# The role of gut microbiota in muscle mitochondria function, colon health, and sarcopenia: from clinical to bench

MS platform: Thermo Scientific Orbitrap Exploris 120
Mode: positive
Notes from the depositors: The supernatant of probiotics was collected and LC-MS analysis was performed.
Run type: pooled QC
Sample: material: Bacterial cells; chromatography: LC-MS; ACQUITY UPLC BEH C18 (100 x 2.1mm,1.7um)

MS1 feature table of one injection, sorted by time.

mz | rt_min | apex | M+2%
285.0 | 3.46 | 1.4e6 | -
579.0 | 3.46 | 1.3e6 | -
603.1 | 3.46 | 1.3e6 | -
744.5 | 3.46 | 1.3e6 | -
879.0 | 3.46 | 1.2e6 | -
896.5 | 3.46 | 1.2e6 | -
662.5 | 3.46 | 1.1e6 | -
774.9 | 3.46 | 1.1e6 | -
867.5 | 3.46 | 1.1e6 | -
984.1 | 3.46 | 1.1e6 | -
357.1 | 3.46 | 1.0e6 | -
521.0 | 3.46 | 1.0e6 | -
580.5 | 3.46 | 1.0e6 | -
908.5 | 3.46 | 9.8e5 | -
539.5 | 3.46 | 9.6e5 | -
340.1 | 3.46 | 9.0e5 | -
621.5 | 3.46 | 9.0e5 | -
826.5 | 3.46 | 9.0e5 | -
685.0 | 3.46 | 8.8e5 | -
838.4 | 3.46 | 8.8e5 | -
764.4 | 3.46 | 8.8e5 | -
550.9 | 3.46 | 8.0e5 | -
674.5 | 3.46 | 6.9e5 | -
832.9 | 3.46 | 6.3e5 | -
775.4 | 3.46 | 6.3e5 | -
753.4 | 3.46 | 6.1e5 | -
967.0 | 3.46 | 5.5e5 | -
961.5 | 3.46 | 4.9e5 | -
849.9 | 3.46 | 4.8e5 | -
246.0 | 3.47 | 6.8e6 | -
286.0 | 3.47 | 1.3e6 | -
387.1 | 3.47 | 1.1e6 | -
469.1 | 3.47 | 1.1e6 | -
551.1 | 3.47 | 1.0e6 | -
557.0 | 3.47 | 8.1e5 | -
668.1 | 3.47 | 7.5e5 | -
639.0 | 3.47 | 7.1e5 | -
768.4 | 3.47 | 4.5e5 | -
120.1 | 3.48 | 5.6e6 | -
74.1 | 3.48 | 1.3e6 | -
102.1 | 3.48 | 1.2e6 | -
510.4 | 3.48 | 5.2e5 | -
333.0 | 3.49 | 2.6e6 | -
562.9 | 3.49 | 2.3e6 | -
497.0 | 3.49 | 2.2e6 | -
480.9 | 3.49 | 2.0e6 | -
240.1 | 3.49 | 2.0e6 | -
398.9 | 3.49 | 2.0e6 | -
268.0 | 3.49 | 1.4e6 | -
218.1 | 3.49 | 1.4e6 | -
415.0 | 3.49 | 1.4e6 | -
750.9 | 3.49 | 5.9e5 | -
392.0 | 3.49 | 5.2e5 | -
242.0 | 3.49 | 5.2e5 | -
680.3 | 3.49 | 4.8e5 | -
798.3 | 3.49 | 4.6e5 | -
250.9 | 3.50 | 2.8e6 | -
200.1 | 3.50 | 2.3e6 | -
316.9 | 3.50 | 1.4e6 | -
386.2 | 3.50 | 6.9e5 | -
474.3 | 3.50 | 6.3e5 | -
211.0 | 3.50 | 5.4e5 | -
325.1 | 3.50 | 5.1e5 | -
438.9 | 3.50 | 4.7e5 | -
496.2 | 3.50 | 4.7e5 | -
193.1 | 3.50 | 4.7e5 | -
389.2 | 3.51 | 4.7e6 | -
125.0 | 3.51 | 3.0e6 | -
265.1 | 3.51 | 2.9e6 | -
346.2 | 3.51 | 1.0e6 | -
234.9 | 3.51 | 9.1e5 | -
598.3 | 3.51 | 8.7e5 | -
310.2 | 3.51 | 8.5e5 | -
368.2 | 3.51 | 6.9e5 | -
219.1 | 3.51 | 5.9e5 | -
380.1 | 3.51 | 5.7e5 | -
558.3 | 3.51 | 4.7e5 | -
747.4 | 3.51 | 4.6e5 | -
305.1 | 3.53 | 3.7e6 | -
282.2 | 3.53 | 3.3e6 | -
514.3 | 3.53 | 2.3e6 | -
327.1 | 3.53 | 1.2e6 | -
536.3 | 3.53 | 1.2e6 | -
358.2 | 3.53 | 9.2e5 | -
449.3 | 3.53 | 7.5e5 | -
254.2 | 3.53 | 7.3e5 | -
274.9 | 3.53 | 7.1e5 | -
584.2 | 3.53 | 6.2e5 | -
199.1 | 3.53 | 5.8e5 | -
336.2 | 3.53 | 5.7e5 | -
668.4 | 3.54 | 5.3e6 | -
690.3 | 3.54 | 3.7e6 | 10
197.1 | 3.54 | 2.4e6 | -
249.1 | 3.54 | 1.4e6 | -
198.1 | 3.54 | 1.3e6 | -
296.2 | 3.54 | 9.9e5 | -
203.1 | 3.54 | 9.3e5 | -
712.3 | 3.54 | 7.2e5 | -
525.2 | 3.54 | 7.0e5 | -
546.3 | 3.54 | 5.5e5 | -
395.2 | 3.55 | 6.3e6 | 4
1008.6 | 3.55 | 6.2e6 | 16
585.3 | 3.55 | 5.6e6 | -
227.1 | 3.55 | 5.1e6 | -
371.2 | 3.55 | 3.6e6 | -
294.2 | 3.55 | 3.1e6 | -
607.3 | 3.55 | 2.6e6 | -
175.1 | 3.55 | 2.1e6 | -
463.3 | 3.55 | 1.7e6 | -
417.1 | 3.55 | 1.5e6 | -
1052.5 | 3.55 | 1.2e6 | -
354.2 | 3.55 | 9.8e5 | -
340.1 | 3.55 | 9.0e5 | -
659.3 | 3.55 | 6.5e5 | -
393.2 | 3.55 | 5.8e5 | -
300.2 | 3.55 | 5.6e5 | -
352.2 | 3.55 | 5.2e5 | -
181.1 | 3.55 | 5.2e5 | -
1074.5 | 3.55 | 5.1e5 | -
717.3 | 3.55 | 5.0e5 | -
1030.5 | 3.56 | 6.0e6 | 20
234.1 | 3.56 | 3.7e6 | -
332.2 | 3.56 | 3.0e6 | -
256.1 | 3.56 | 2.2e6 | -
144.1 | 3.56 | 1.8e6 | -
388.2 | 3.56 | 1.1e6 | -
359.2 | 3.56 | 1.0e6 | -
549.2 | 3.56 | 9.9e5 | -
1055.1 | 3.56 | 9.6e5 | -
537.8 | 3.56 | 8.3e5 | -
527.2 | 3.56 | 6.9e5 | -
497.3 | 3.56 | 6.8e5 | -
1077.1 | 3.56 | 6.4e5 | -
269.1 | 3.56 | 6.2e5 | -
1076.6 | 3.56 | 5.9e5 | -
662.3 | 3.56 | 5.6e5 | -
419.2 | 3.56 | 4.9e5 | -
182.1 | 3.57 | 6.9e6 | -
561.3 | 3.57 | 4.2e6 | -
292.2 | 3.57 | 2.6e6 | -
430.2 | 3.57 | 2.5e6 | -
847.9 | 3.57 | 2.5e6 | -
848.4 | 3.57 | 2.4e6 | -
314.1 | 3.57 | 2.2e6 | -
836.9 | 3.57 | 2.1e6 | -
858.9 | 3.57 | 1.8e6 | -
837.4 | 3.57 | 1.8e6 | -
583.3 | 3.57 | 1.7e6 | -
826.0 | 3.57 | 1.6e6 | -
1066.1 | 3.57 | 1.4e6 | -
826.5 | 3.57 | 1.3e6 | -
859.4 | 3.57 | 1.2e6 | -
1065.6 | 3.57 | 1.1e6 | -
559.3 | 3.57 | 1.1e6 | -
1054.6 | 3.57 | 9.4e5 | -
452.2 | 3.57 | 6.3e5 | -
1044.1 | 3.57 | 6.1e5 | -
223.1 | 3.57 | 5.2e5 | -
519.3 | 3.57 | 5.1e5 | -
870.4 | 3.57 | 4.6e5 | -
76.0 | 3.58 | 3.0e6 | -
301.1 | 3.58 | 2.0e6 | -
626.3 | 3.58 | 1.6e6 | -
375.2 | 3.58 | 1.6e6 | -
323.1 | 3.58 | 1.1e6 | -
479.2 | 3.58 | 8.0e5 | -
460.2 | 3.58 | 6.7e5 | -
551.3 | 3.58 | 6.6e5 | -
612.3 | 3.58 | 4.6e5 | -
341.1 | 3.59 | 4.9e6 | -
566.3 | 3.59 | 3.8e6 | -
266.1 | 3.59 | 3.4e6 | -
628.3 | 3.59 | 3.2e6 | 11
513.3 | 3.59 | 2.7e6 | -
385.2 | 3.59 | 2.7e6 | -
650.3 | 3.59 | 2.6e6 | 12
210.0 | 3.59 | 2.3e6 | -
610.3 | 3.59 | 1.5e6 | -
576.3 | 3.59 | 1.5e6 | -
544.3 | 3.59 | 8.4e5 | -
780.5 | 3.59 | 8.4e5 | -
656.4 | 3.59 | 8.2e5 | -
801.4 | 3.59 | 6.6e5 | -
727.3 | 3.59 | 6.5e5 | -
554.3 | 3.59 | 6.0e5 | -
117.1 | 3.59 | 5.8e5 | -
759.4 | 3.59 | 5.7e5 | -
886.5 | 3.59 | 5.2e5 | -
670.3 | 3.59 | 5.2e5 | -
781.3 | 3.59 | 5.1e5 | -
818.4 | 3.59 | 4.7e5 | -
174.1 | 3.59 | 4.5e5 | -
247.1 | 3.60 | 5.8e6 | -
394.2 | 3.60 | 2.6e6 | -
149.0 | 3.60 | 2.1e6 | -
279.1 | 3.60 | 1.9e6 | -
196.1 | 3.60 | 1.9e6 | -
204.1 | 3.60 | 1.8e6 | -
278.2 | 3.60 | 1.6e6 | -
75.0 | 3.60 | 1.4e6 | -
